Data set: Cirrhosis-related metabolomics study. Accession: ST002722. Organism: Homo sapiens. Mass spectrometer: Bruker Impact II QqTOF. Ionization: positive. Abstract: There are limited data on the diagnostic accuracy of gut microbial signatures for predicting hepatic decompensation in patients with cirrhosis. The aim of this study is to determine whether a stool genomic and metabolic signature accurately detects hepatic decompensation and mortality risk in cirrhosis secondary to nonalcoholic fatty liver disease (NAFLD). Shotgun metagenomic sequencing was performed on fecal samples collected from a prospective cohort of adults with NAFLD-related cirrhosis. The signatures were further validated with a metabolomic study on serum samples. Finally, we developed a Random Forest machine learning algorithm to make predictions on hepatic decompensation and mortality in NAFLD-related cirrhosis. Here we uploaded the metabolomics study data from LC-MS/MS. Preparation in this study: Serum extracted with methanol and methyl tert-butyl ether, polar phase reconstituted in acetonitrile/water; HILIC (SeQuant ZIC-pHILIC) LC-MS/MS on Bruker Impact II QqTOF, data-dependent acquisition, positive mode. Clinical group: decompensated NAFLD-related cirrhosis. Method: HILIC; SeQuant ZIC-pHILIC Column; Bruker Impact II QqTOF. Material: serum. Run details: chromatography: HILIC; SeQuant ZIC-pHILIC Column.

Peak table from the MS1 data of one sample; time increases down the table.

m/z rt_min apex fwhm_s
311.205 27.36 5.5e2 3
125.076 27.39 8.9e2 5
155.980 27.40 6.7e2 31
81.035 27.40 6.6e2 6
159.003 27.40 4.3e2 6
109.105 27.45 5.8e2 10
428.285 27.46 3.8e2 4
663.464 27.47 6.1e2 4
149.029 27.48 1.5e3 12
95.090 27.48 5.4e2 2
681.493 27.49 1.2e3 11
251.187 27.49 5.1e2 8
222.152 27.49 4.9e2 4
171.107 27.50 6.2e2 6
123.122 27.50 6.0e2 6
172.139 27.51 9.6e2 21
155.112 27.51 9.0e2 16
269.253 27.51 8.9e2 15
329.014 27.51 6.6e2 7
244.198 27.51 6.4e2 8
338.349 27.53 1.3e3 48
211.102 27.53 6.2e2 2
193.164 27.53 5.4e2 4
177.061 27.54 9.1e2 13
432.247 27.54 4.8e2 4
415.220 27.56 7.5e2 10
393.248 27.56 5.9e2 3
663.461 27.56 5.5e2 3
313.151 27.57 9.3e2 19
222.153 27.58 6.5e2 16
251.187 27.58 5.1e2 8
327.015 27.59 6.9e2 38
109.105 27.60 7.0e2 11
91.058 27.60 4.3e2 3
205.093 27.63 8.7e2 10
81.035 27.64 5.4e2 10
283.270 27.67 9.1e2 17
73.068 27.68 1.1e3 5
155.980 27.68 6.8e2 2
194.122 27.68 5.7e2 15
277.186 27.70 5.0e2 5
111.122 27.71 4.9e2 8
329.218 27.72 5.0e2 7
214.186 27.74 4.8e2 8
250.184 27.75 2.5e3 49
229.185 27.76 4.5e2 3
428.285 27.78 9.5e2 21
171.107 27.78 4.6e2 9
251.189 27.79 5.9e2 4
211.175 27.80 1.0e3 63
107.971 27.85 1.0e3 11
272.976 27.85 6.7e2 14
131.122 27.87 8.7e2 20
294.958 27.87 5.1e2 6
193.164 27.87 6.7e2 9
255.239 27.87 6.0e2 10
311.210 27.89 6.4e2 3
325.317 27.90 7.2e2 44
459.257 27.91 4.0e2 7
222.152 27.92 5.9e2 4
109.106 27.92 6.5e2 15
454.297 27.92 4.8e2 3
244.196 27.95 4.8e2 5
411.260 27.97 5.8e2 13
95.090 27.98 4.5e2 6
269.254 28.00 7.1e2 21
251.188 28.00 3.9e2 4
297.288 28.00 6.6e2 4
663.467 28.00 6.2e2 2
155.112 28.01 8.3e2 12
459.262 28.02 4.6e2 2
171.106 28.02 6.9e2 3
115.116 28.02 3.7e2 3
125.075 28.03 4.8e2 5
432.245 28.03 4.7e2 4
81.034 28.03 4.6e2 2
476.282 28.03 4.5e2 3
411.259 28.03 7.9e2 4
131.123 28.03 6.1e2 10
159.056 28.04 3.3e2 2
244.198 28.05 5.8e2 3
272.974 28.06 5.7e2 2
415.216 28.06 6.0e2 7
454.303 28.06 5.7e2 6
313.151 28.07 1.1e3 11
294.959 28.08 6.4e2 3
183.144 28.11 5.2e2 6
205.093 28.11 4.8e2 7
454.304 28.14 4.7e2 4
200.170 28.17 1.8e3 28
459.256 28.17 5.5e2 3
325.315 28.17 5.9e2 4
454.299 28.17 5.0e2 9
109.105 28.18 5.9e2 12
91.058 28.19 4.9e2 4
411.258 28.20 8.6e2 12
435.258 28.20 7.7e2 40
297.248 28.20 4.6e2 5
183.144 28.21 5.3e2 4
171.107 28.21 5.0e2 4
311.208 28.24 7.9e2 23
327.015 28.24 6.1e2 7
269.254 28.26 5.4e2 6
313.151 28.29 7.9e2 7
329.218 28.29 5.3e2 4
415.220 28.29 8.6e2 11
171.107 28.30 5.7e2 1
125.076 28.30 4.6e2 5
226.188 28.31 5.7e2 5
155.112 28.31 8.5e2 16
459.258 28.31 4.5e2 3
432.246 28.33 6.1e2 13
183.144 28.33 4.5e2 4
244.197 28.33 6.6e2 17
313.148 28.33 4.9e2 3
311.299 28.36 7.5e2 4
452.285 28.38 9.6e2 20
115.116 28.41 7.5e2 14
454.302 28.41 6.0e2 14
177.061 28.41 4.3e2 3
83.025 28.42 7.5e2 10
109.106 28.45 6.9e2 4
428.285 28.47 9.8e2 68
294.958 28.48 8.6e2 34
246.213 28.49 2.2e3 38
315.239 28.51 2.3e3 6
393.248 28.51 1.0e3 69
116.075 28.52 6.4e2 16
329.217 28.52 5.9e2 7
628.387 28.52 4.7e2 6
359.324 28.52 4.2e2 4
255.237 28.53 7.1e2 14
459.257 28.53 5.1e2 8
136.067 28.54 4.1e2 5
312.210 28.54 9.7e2 5
104.074 28.54 7.4e2 9
452.286 28.54 7.1e2 8
268.021 28.54 6.9e2 6
313.150 28.54 6.3e2 9
437.273 28.56 6.7e2 13
311.208 28.59 1.6e3 14
269.254 28.59 8.4e2 22
663.461 28.59 4.9e2 6
115.117 28.59 7.6e2 14
433.244 28.60 5.8e2 10
345.213 28.61 5.0e2 8
411.257 28.63 8.2e2 20
681.486 28.63 7.0e2 5
417.249 28.65 4.9e2 4
496.351 28.65 4.3e2 4
229.204 28.66 5.9e2 5
459.261 28.66 5.3e2 6
241.223 28.68 3.7e2 3
432.245 28.69 6.8e2 22
522.959 28.69 6.1e2 5
435.259 28.69 6.7e2 24
149.028 28.71 6.4e2 21
311.298 28.72 6.8e2 4
86.100 28.72 6.2e2 4
628.385 28.72 4.5e2 6
663.463 28.73 6.3e2 5
522.958 28.74 7.6e2 3
329.220 28.75 5.3e2 7
250.185 28.75 5.1e2 5
415.220 28.76 1.1e3 24
283.271 28.77 1.1e3 26
681.493 28.77 8.2e2 21
121.127 28.78 7.3e2 14
111.060 28.78 6.2e2 5
122.085 28.78 5.1e2 3
241.221 28.78 4.6e2 3
116.075 28.80 6.1e2 10
255.238 28.80 6.2e2 10
200.171 28.80 5.5e2 13
269.255 28.82 9.1e2 11
411.260 28.83 9.3e2 12
325.318 28.83 8.4e2 24
84.084 28.83 5.6e2 3
79.079 28.84 6.3e2 19
297.250 28.84 5.5e2 12
104.075 28.84 5.5e2 11
432.245 28.86 6.0e2 3
147.119 28.86 4.4e2 7
199.175 28.86 4.8e2 5
387.947 28.87 7.7e2 17
164.976 28.87 1.2e3 18
663.459 28.87 6.1e2 4
265.012 28.88 6.0e2 5
229.204 28.89 4.3e2 4
115.116 28.92 7.2e2 12
663.465 28.96 6.2e2 4
454.303 28.96 5.4e2 3
313.151 28.97 7.3e2 23
103.116 28.99 9.4e2 76
452.286 28.99 7.5e2 35
241.010 28.99 6.3e2 21
104.075 28.99 5.5e2 4
339.334 29.00 5.3e2 6
241.222 29.00 4.2e2 7
428.282 29.02 5.6e2 14
